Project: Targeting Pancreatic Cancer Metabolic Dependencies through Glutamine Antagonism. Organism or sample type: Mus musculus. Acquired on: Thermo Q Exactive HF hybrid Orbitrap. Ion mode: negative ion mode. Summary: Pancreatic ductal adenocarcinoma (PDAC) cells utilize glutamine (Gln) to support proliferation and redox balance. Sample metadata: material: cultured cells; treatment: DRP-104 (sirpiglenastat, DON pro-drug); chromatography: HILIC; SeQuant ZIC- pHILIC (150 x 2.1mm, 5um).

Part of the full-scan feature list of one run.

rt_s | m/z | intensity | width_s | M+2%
778 | 208.9337 | 6.9e4 | 18 | -
778 | 228.9493 | 5.5e4 | 17 | -
778 | 76.9567 | 3.0e4 | 12 | -
778 | 91.0371 | 2.9e4 | 14 | -
778 | 155.9459 | 2.7e4 | 12 | -
778 | 194.9390 | 2.7e4 | 24 | -
780 | 169.0975 | 3.2e4 | 24 | -
780 | 324.5281 | 3.2e4 | 21 | -
780 | 170.0195 | 3.1e4 | 22 | -
780 | 328.0575 | 3.1e4 | 32 | -
780 | 154.0608 | 3.1e4 | 25 | -
781 | 116.9272 | 2.7e4 | 34 | -
783 | 193.0345 | 5.0e4 | 16 | -
783 | 177.0398 | 3.9e4 | 31 | -
783 | 121.9479 | 3.7e4 | 8 | -
783 | 530.1704 | 3.4e4 | 14 | -
783 | 166.0137 | 3.1e4 | 9 | -
783 | 243.0229 | 2.9e4 | 20 | -
784 | 94.9959 | 1.1e5 | 8 | -
784 | 94.9624 | 1.1e5 | 5 | -
784 | 172.0244 | 4.4e4 | 34 | -
784 | 239.0155 | 2.7e4 | 15 | -
785 | 230.0142 | 1.1e5 | 25 | -
785 | 362.0495 | 1.0e5 | 15 | -
785 | 82.9529 | 4.2e4 | 59 | -
785 | 239.1393 | 2.9e4 | 34 | -
786 | 78.0199 | 4.7e4 | 8 | -
786 | 229.0752 | 4.4e4 | 12 | -
786 | 150.0301 | 4.0e4 | 11 | -
786 | 487.6928 | 3.2e4 | 17 | -
788 | 139.0057 | 1.5e5 | 8 | -
788 | 219.0614 | 1.1e5 | 11 | -
788 | 136.8615 | 5.9e4 | 34 | -
788 | 111.0074 | 4.0e4 | 20 | -
788 | 105.0365 | 2.9e4 | 10 | -
788 | 185.0810 | 2.8e4 | 46 | -
788 | 371.0140 | 2.7e4 | 8 | -
789 | 114.9350 | 1.7e5 | 42 | -
789 | 322.0437 | 1.2e5 | 13 | -
789 | 191.0189 | 1.1e5 | 21 | -
789 | 126.9037 | 1.1e5 | 43 | -
789 | 89.0415 | 7.8e4 | 50 | -
789 | 377.0219 | 7.6e4 | 9 | -
789 | 241.0110 | 6.2e4 | 13 | -
789 | 121.9427 | 5.9e4 | 8 | -
789 | 78.0179 | 5.9e4 | 9 | -
789 | 689.1049 | 4.1e4 | 7 | -
789 | 216.8296 | 4.0e4 | 89 | -
789 | 334.1694 | 3.2e4 | 9 | -
789 | 152.9944 | 3.1e4 | 13 | -
789 | 248.9723 | 3.0e4 | 17 | -
789 | 585.0578 | 2.9e4 | 9 | -
789 | 168.0495 | 2.8e4 | 33 | -
791 | 80.9639 | 1.4e5 | 114 | -
791 | 96.9758 | 7.6e4 | 8 | -
791 | 121.9198 | 6.3e4 | 7 | -
791 | 459.0295 | 5.8e4 | 25 | -
791 | 78.0397 | 5.6e4 | 7 | -
791 | 78.0297 | 5.1e4 | 11 | -
791 | 437.0311 | 4.8e4 | 7 | -
791 | 515.0079 | 3.7e4 | 8 | -
791 | 167.0570 | 3.6e4 | 15 | -
791 | 84.0078 | 3.0e4 | 32 | -
792 | 331.6268 | 5.5e4 | 9 | -
792 | 334.4999 | 5.2e4 | 9 | -
792 | 336.9990 | 4.8e4 | 8 | -
792 | 411.0347 | 4.7e4 | 7 | -
792 | 91.0371 | 3.9e4 | 9 | -
792 | 503.0553 | 3.0e4 | 7 | -
792 | 331.7455 | 3.0e4 | 9 | -
792 | 334.3802 | 2.7e4 | 12 | -
792 | 399.0086 | 2.7e4 | 7 | -
793 | 454.9804 | 1.7e5 | 6 | -
793 | 234.9128 | 1.5e5 | 6 | -
793 | 96.9588 | 1.5e5 | 4 | -
793 | 453.0167 | 1.1e5 | 8 | -
793 | 96.9505 | 1.1e5 | 6 | -
793 | 214.8318 | 1.1e5 | 229 | -
793 | 489.0400 | 7.1e4 | 8 | -
793 | 386.9544 | 6.5e4 | 6 | -
793 | 509.0117 | 6.2e4 | 5 | -
793 | 121.9011 | 6.1e4 | 5 | -
793 | 252.9234 | 5.3e4 | 8 | -
793 | 472.9903 | 4.4e4 | 6 | -
793 | 350.9325 | 4.0e4 | 5 | -
793 | 312.8903 | 3.6e4 | 5 | -
793 | 112.0505 | 2.9e4 | 13 | -
795 | 78.9703 | 8.5e4 | 4 | -
795 | 416.9645 | 5.6e4 | 8 | -
795 | 78.0408 | 4.8e4 | 8 | -
795 | 519.0492 | 3.8e4 | 9 | -
795 | 550.9929 | 3.6e4 | 7 | -
795 | 336.8856 | 3.3e4 | 17 | -
796 | 394.8449 | 1.3e5 | 77 | -
796 | 431.0348 | 1.0e5 | 7 | -
796 | 552.9567 | 1.0e5 | 9 | -
796 | 311.1678 | 7.6e4 | 92 | -
796 | 103.0022 | 7.1e4 | 12 | -
796 | 78.0298 | 5.1e4 | 15 | -
796 | 78.0191 | 4.9e4 | 12 | -
796 | 121.9437 | 4.8e4 | 8 | -
796 | 374.8457 | 3.7e4 | 8 | -
796 | 238.8986 | 3.1e4 | 9 | -
797 | 78.0417 | 6.1e4 | 19 | -
797 | 237.9012 | 4.2e4 | 36 | -
799 | 118.9501 | 4.6e4 | 16 | -
799 | 258.9455 | 4.4e4 | 24 | -
799 | 259.0965 | 4.1e4 | 25 | -
799 | 96.7429 | 4.0e4 | 21 | -
799 | 409.1441 | 3.6e4 | 38 | -
799 | 78.0364 | 2.8e4 | 39 | -
800 | 474.8108 | 8.9e4 | 31 | -
800 | 380.9437 | 4.6e4 | 16 | -
800 | 336.8755 | 4.4e4 | 28 | -
800 | 376.8341 | 3.9e4 | 13 | -
800 | 97.1943 | 3.2e4 | 25 | -
801 | 390.8988 | 1.2e5 | 19 | -
801 | 121.8997 | 5.8e4 | 9 | -
801 | 487.6856 | 5.6e4 | 16 | -
801 | 652.7535 | 4.0e4 | 19 | -
803 | 80.9620 | 8.2e4 | 19 | -
803 | 78.0423 | 6.3e4 | 5 | -
803 | 121.9241 | 5.5e4 | 8 | -
803 | 121.9012 | 4.6e4 | 8 | -
803 | 78.0197 | 4.5e4 | 7 | -
803 | 78.0315 | 3.5e4 | 16 | -
803 | 488.8753 | 2.8e4 | 14 | -
804 | 196.9497 | 1.0e5 | 19 | -
804 | 316.8681 | 8.8e4 | 19 | -
804 | 121.9440 | 8.3e4 | 12 | -
804 | 423.1599 | 4.8e4 | 31 | -
804 | 298.8569 | 3.8e4 | 14 | -
805 | 121.9189 | 1.1e5 | 9 | -
805 | 610.7970 | 9.3e4 | 15 | -
805 | 178.9392 | 8.6e4 | 22 | -
805 | 78.0393 | 7.6e4 | 5 | -
805 | 135.9437 | 5.3e4 | 32 | -
805 | 196.8937 | 4.8e4 | 37 | -
805 | 554.7769 | 3.3e4 | 23 | -
805 | 78.0508 | 3.2e4 | 9 | -
805 | 78.0352 | 2.8e4 | 19 | -
806 | 412.8810 | 1.4e5 | 28 | -
806 | 308.0564 | 1.0e5 | 54 | -
806 | 121.8969 | 8.7e4 | 6 | -
806 | 78.0282 | 5.1e4 | 6 | -
806 | 416.8408 | 3.8e4 | 14 | -
806 | 118.0499 | 3.1e4 | 8 | -
806 | 121.9625 | 2.8e4 | 10 | -
808 | 121.9428 | 9.1e4 | 18 | -
808 | 121.8968 | 6.7e4 | 18 | -
808 | 128.0344 | 6.0e4 | 15 | -
808 | 78.0289 | 6.0e4 | 6 | -
808 | 78.0341 | 3.2e4 | 13 | -
808 | 476.9569 | 3.2e4 | 13 | -
808 | 121.9310 | 3.1e4 | 17 | -
808 | 96.7432 | 2.8e4 | 21 | -
808 | 121.9275 | 2.7e4 | 35 | -
808 | 78.0458 | 2.6e4 | 22 | -
809 | 436.8262 | 1.0e5 | 28 | -
809 | 78.0393 | 6.0e4 | 19 | -
809 | 534.8026 | 5.8e4 | 29 | -
809 | 115.0252 | 5.5e4 | 9 | -
809 | 478.9199 | 5.3e4 | 21 | -
809 | 398.8843 | 3.9e4 | 15 | -
809 | 121.9261 | 3.3e4 | 18 | -
809 | 258.9480 | 2.9e4 | 11 | -
809 | 199.0001 | 2.6e4 | 21 | -
810 | 121.9211 | 1.3e5 | 9 | -
810 | 91.0051 | 4.6e4 | 70 | -
810 | 135.9442 | 4.3e4 | 18 | -
810 | 78.0516 | 4.1e4 | 9 | -
810 | 121.8757 | 3.6e4 | 13 | -
810 | 237.9797 | 3.1e4 | 12 | -
810 | 78.0378 | 2.8e4 | 19 | -
810 | 163.0238 | 2.8e4 | 22 | -
811 | 161.0444 | 1.7e5 | 10 | -
811 | 121.9199 | 1.3e5 | 10 | -
811 | 121.9423 | 1.1e5 | 14 | -
811 | 78.0404 | 9.2e4 | 14 | -
811 | 78.0171 | 8.9e4 | 10 | -
811 | 266.9666 | 8.1e4 | 25 | -
811 | 72.9919 | 4.2e4 | 10 | -
811 | 78.0526 | 4.0e4 | 11 | -
811 | 101.0230 | 3.9e4 | 71 | -
811 | 78.0060 | 3.9e4 | 10 | -
811 | 121.9644 | 3.6e4 | 18 | -
811 | 514.8248 | 3.1e4 | 18 | -
811 | 230.9901 | 2.8e4 | 9 | -
813 | 238.9758 | 1.3e5 | 13 | -
813 | 78.0177 | 9.5e4 | 13 | -
813 | 487.6764 | 6.9e4 | 18 | -
813 | 78.0409 | 6.6e4 | 13 | -
813 | 321.0624 | 5.5e4 | 10 | -
813 | 277.0321 | 4.6e4 | 14 | -
813 | 275.0208 | 4.5e4 | 9 | -
813 | 454.8368 | 4.2e4 | 46 | -
813 | 296.8937 | 4.0e4 | 26 | -
813 | 117.0179 | 3.8e4 | 6 | -
813 | 266.0872 | 3.7e4 | 13 | -
814 | 121.8982 | 9.4e4 | 14 | -
814 | 78.0291 | 7.6e4 | 10 | -
814 | 78.0518 | 3.9e4 | 8 | -
814 | 437.1754 | 3.5e4 | 34 | -
814 | 316.9533 | 3.4e4 | 12 | -
814 | 299.0145 | 3.1e4 | 8 | -
814 | 75.0076 | 3.0e4 | 111 | -
815 | 387.0087 | 1.1e5 | 13 | -
815 | 325.1832 | 9.0e4 | 92 | -
815 | 87.0074 | 8.2e4 | 21 | -
815 | 179.0127 | 7.1e4 | 11 | -
815 | 114.9805 | 5.9e4 | 13 | -
815 | 335.8778 | 5.4e4 | 29 | -
815 | 254.9355 | 5.0e4 | 18 | -
815 | 272.9463 | 4.1e4 | 17 | -
815 | 78.0063 | 3.5e4 | 22 | -
815 | 256.9091 | 3.4e4 | 18 | -
815 | 121.9373 | 3.0e4 | 16 | -
815 | 125.0231 | 2.7e4 | 14 | -
816 | 78.0174 | 7.3e4 | 9 | -
816 | 339.1987 | 6.5e4 | 92 | -
816 | 78.0321 | 2.9e4 | 35 | -
816 | 166.9742 | 2.8e4 | 13 | -
818 | 78.0185 | 4.4e4 | 6 | -
818 | 319.0425 | 3.8e4 | 40 | -
819 | 265.1470 | 7.7e4 | 100 | -
820 | 434.8623 | 5.1e4 | 22 | -
822 | 121.9176 | 8.7e4 | 5 | -
822 | 78.0273 | 5.5e4 | 5 | -
822 | 203.0665 | 5.3e4 | 11 | -
823 | 127.8960 | 7.8e4 | 9 | -
823 | 112.0502 | 3.0e4 | 8 | -
823 | 136.9899 | 3.0e4 | 71 | -
824 | 165.0183 | 1.3e5 | 23 | -
824 | 134.8644 | 5.6e4 | 20 | -
824 | 782.9813 | 2.7e4 | 14 | -
826 | 121.9427 | 6.8e4 | 5 | -
827 | 282.5211 | 7.3e4 | 15 | -
827 | 114.9005 | 4.7e4 | 17 | -
827 | 561.8861 | 4.0e4 | 10 | -
827 | 568.2345 | 3.8e4 | 8 | -
827 | 686.9665 | 3.7e4 | 16 | -
827 | 194.8972 | 3.7e4 | 23 | -
827 | 704.9780 | 3.1e4 | 15 | -
827 | 78.0513 | 3.0e4 | 12 | -
827 | 663.0230 | 2.7e4 | 15 | -
828 | 685.0041 | 9.2e4 | 18 | -
828 | 587.0275 | 7.1e4 | 15 | -
828 | 78.0396 | 6.8e4 | 6 | -
828 | 323.0276 | 6.5e4 | 26 | -
829 | 111.0186 | 4.3e4 | 15 | -
829 | 643.0227 | 3.5e4 | 18 | -
829 | 121.8758 | 2.7e4 | 33 | -
831 | 121.0281 | 5.6e4 | 37 | -
831 | 403.1378 | 4.4e4 | 17 | -
831 | 136.8619 | 3.0e4 | 27 | -
832 | 565.2832 | 1.5e5 | 8 | -
832 | 121.8978 | 6.8e4 | 17 | -
832 | 453.0184 | 3.8e4 | 14 | -
832 | 123.8757 | 2.7e4 | 103 | -
833 | 94.9627 | 7.8e4 | 12 | -
833 | 94.9966 | 6.0e4 | 4 | -
833 | 78.0181 | 5.7e4 | 10 | -
833 | 91.0052 | 4.1e4 | 12 | -
834 | 121.9198 | 7.6e4 | 5 | -
834 | 402.8499 | 6.9e4 | 7 | -
834 | 121.8987 | 6.3e4 | 15 | -
834 | 78.0291 | 4.7e4 | 9 | -
834 | 489.0542 | 3.6e4 | 11 | -
836 | 114.9350 | 1.7e5 | 55 | -
836 | 78.9703 | 1.6e5 | 6 | -
836 | 107.9328 | 1.5e5 | 106 | -
836 | 114.9005 | 3.7e4 | 51 | -
836 | 112.0503 | 3.2e4 | 33 | -
836 | 169.0971 | 2.8e4 | 58 | -
837 | 121.9424 | 6.3e4 | 9 | -
837 | 78.0403 | 4.7e4 | 9 | -
838 | 78.9706 | 1.6e5 | 13 | -
838 | 121.9185 | 5.9e4 | 6 | -
838 | 121.8964 | 5.1e4 | 5 | -
838 | 78.0173 | 3.7e4 | 13 | -
840 | 490.9858 | 1.3e5 | 17 | -
840 | 189.0509 | 8.9e4 | 14 | -
840 | 94.9960 | 7.9e4 | 10 | -
840 | 116.9331 | 6.5e4 | 140 | -
840 | 121.8997 | 5.4e4 | 20 | -
840 | 500.9701 | 5.3e4 | 16 | -
840 | 121.9447 | 4.5e4 | 6 | -
840 | 111.0186 | 3.1e4 | 14 | -
841 | 158.9242 | 8.9e4 | 32 | -
841 | 480.9703 | 7.3e4 | 15 | -
841 | 542.9262 | 6.0e4 | 15 | -
841 | 797.0093 | 4.0e4 | 9 | -
842 | 313.0435 | 1.4e5 | 20 | -
842 | 512.9675 | 1.1e5 | 18 | -
842 | 414.9910 | 6.4e4 | 19 | -
842 | 402.8444 | 6.1e4 | 9 | -
842 | 96.9755 | 4.8e4 | 78 | -
842 | 78.0519 | 2.7e4 | 10 | -
843 | 194.8678 | 8.6e4 | 107 | -
843 | 121.9207 | 8.0e4 | 15 | -
843 | 787.0243 | 5.8e4 | 9 | -
843 | 78.0181 | 5.3e4 | 8 | -
843 | 78.0294 | 4.7e4 | 9 | -
843 | 612.9084 | 3.2e4 | 17 | -
843 | 78.0068 | 2.8e4 | 15 | -
845 | 452.9757 | 1.0e5 | 17 | -
845 | 78.0409 | 5.7e4 | 18 | -
845 | 610.9434 | 3.7e4 | 14 | -
846 | 271.9991 | 9.8e4 | 21 | -
846 | 121.9434 | 6.0e4 | 12 | -
846 | 121.9225 | 4.4e4 | 5 | -
846 | 181.0132 | 4.3e4 | 18 | -
846 | 78.0297 | 4.3e4 | 10 | -
846 | 487.6853 | 4.0e4 | 15 | -
847 | 259.0968 | 5.1e4 | 9 | -
847 | 130.0860 | 3.4e4 | 68 | -
848 | 78.9451 | 1.3e5 | 12 | -
848 | 276.0062 | 6.7e4 | 23 | -
848 | 157.1223 | 3.7e4 | 30 | -
848 | 349.0531 | 3.1e4 | 26 | -
848 | 393.8700 | 2.9e4 | 17 | -
850 | 317.0980 | 7.1e4 | 13 | -
850 | 653.0380 | 6.2e4 | 14 | -
850 | 121.9016 | 5.0e4 | 12 | -
850 | 380.9437 | 4.7e4 | 12 | -
850 | 121.9463 | 4.6e4 | 8 | -
850 | 78.0426 | 4.6e4 | 5 | -
850 | 78.0201 | 4.3e4 | 9 | -
850 | 356.9888 | 3.7e4 | 16 | -
850 | 478.9194 | 3.4e4 | 12 | -
850 | 169.0976 | 3.0e4 | 18 | -
851 | 416.9651 | 1.1e5 | 14 | -
851 | 199.0004 | 4.5e4 | 10 | -
851 | 176.9784 | 3.3e4 | 13 | -
851 | 115.0025 | 2.9e4 | 26 | -
852 | 519.0504 | 6.7e4 | 11 | -
852 | 308.9774 | 6.4e4 | 21 | -
852 | 338.9877 | 5.2e4 | 13 | -
852 | 78.0416 | 5.2e4 | 8 | -
852 | 121.9448 | 5.1e4 | 21 | -
852 | 78.0188 | 4.7e4 | 9 | -
852 | 476.9564 | 4.5e4 | 12 | -
852 | 336.9989 | 4.2e4 | 16 | -
852 | 78.0302 | 3.6e4 | 13 | -
852 | 174.9360 | 2.8e4 | 13 | -
854 | 258.9458 | 6.7e4 | 14 | -
854 | 378.9798 | 5.4e4 | 17 | -
855 | 134.8644 | 7.6e4 | 12 | -
855 | 121.9227 | 6.2e4 | 9 | -
855 | 398.9542 | 5.9e4 | 14 | -
855 | 445.0134 | 4.1e4 | 13 | -
855 | 78.0423 | 4.0e4 | 8 | -
856 | 275.0877 | 4.6e4 | 13 | -
856 | 130.0864 | 3.3e4 | 10 | -
856 | 112.0503 | 2.8e4 | 44 | -
858 | 78.0193 | 3.7e4 | 9 | -
858 | 78.0303 | 3.6e4 | 14 | -
859 | 203.9755 | 7.2e4 | 14 | -
859 | 121.9217 | 6.9e4 | 19 | -
859 | 324.9177 | 5.4e4 | 29 | -
859 | 342.9282 | 4.8e4 | 16 | -
859 | 368.0581 | 4.2e4 | 14 | -
859 | 121.9000 | 4.0e4 | 12 | -
860 | 199.9684 | 1.8e5 | 13 | -
860 | 426.0116 | 7.2e4 | 16 | -
860 | 244.9515 | 6.6e4 | 25 | -
860 | 121.9438 | 4.3e4 | 5 | -
860 | 78.0410 | 3.8e4 | 6 | -
862 | 78.9706 | 1.2e5 | 21 | -
862 | 94.9963 | 7.6e4 | 25 | -
862 | 185.0302 | 5.5e4 | 14 | -
862 | 158.9247 | 5.0e4 | 16 | -
862 | 91.0365 | 4.5e4 | 56 | -
862 | 315.8785 | 3.7e4 | 32 | -
862 | 174.9876 | 3.4e4 | 18 | -
862 | 254.9861 | 2.9e4 | 21 | -
863 | 174.9369 | 3.9e4 | 23 | -
863 | 78.0306 | 3.0e4 | 13 | -
864 | 198.9169 | 1.5e5 | 93 | -
864 | 356.8605 | 6.2e4 | 32 | -
864 | 166.9741 | 3.0e4 | 21 | -
865 | 296.8685 | 2.0e5 | 32 | -
865 | 374.8454 | 1.1e5 | 25 | 9
865 | 276.8942 | 6.1e4 | 42 | -
865 | 372.8563 | 2.7e4 | 33 | -
867 | 505.9867 | 7.2e4 | 60 | -
867 | 336.8862 | 5.9e4 | 37 | -
867 | 118.9502 | 4.5e4 | 80 | -
867 | 396.8527 | 3.1e4 | 33 | -
868 | 89.0415 | 8.5e4 | 63 | -
868 | 94.9629 | 7.3e4 | 33 | -
868 | 326.9796 | 5.3e4 | 12 | -
868 | 184.9389 | 5.2e4 | 9 | -
868 | 303.0823 | 5.1e4 | 13 | -
868 | 254.8389 | 3.0e4 | 10 | -
868 | 316.8759 | 2.8e4 | 29 | -
868 | 194.8962 | 2.7e4 | 19 | -
869 | 91.0054 | 4.3e4 | 33 | -
869 | 121.9457 | 3.8e4 | 13 | -
871 | 255.9119 | 4.6e4 | 53 | -
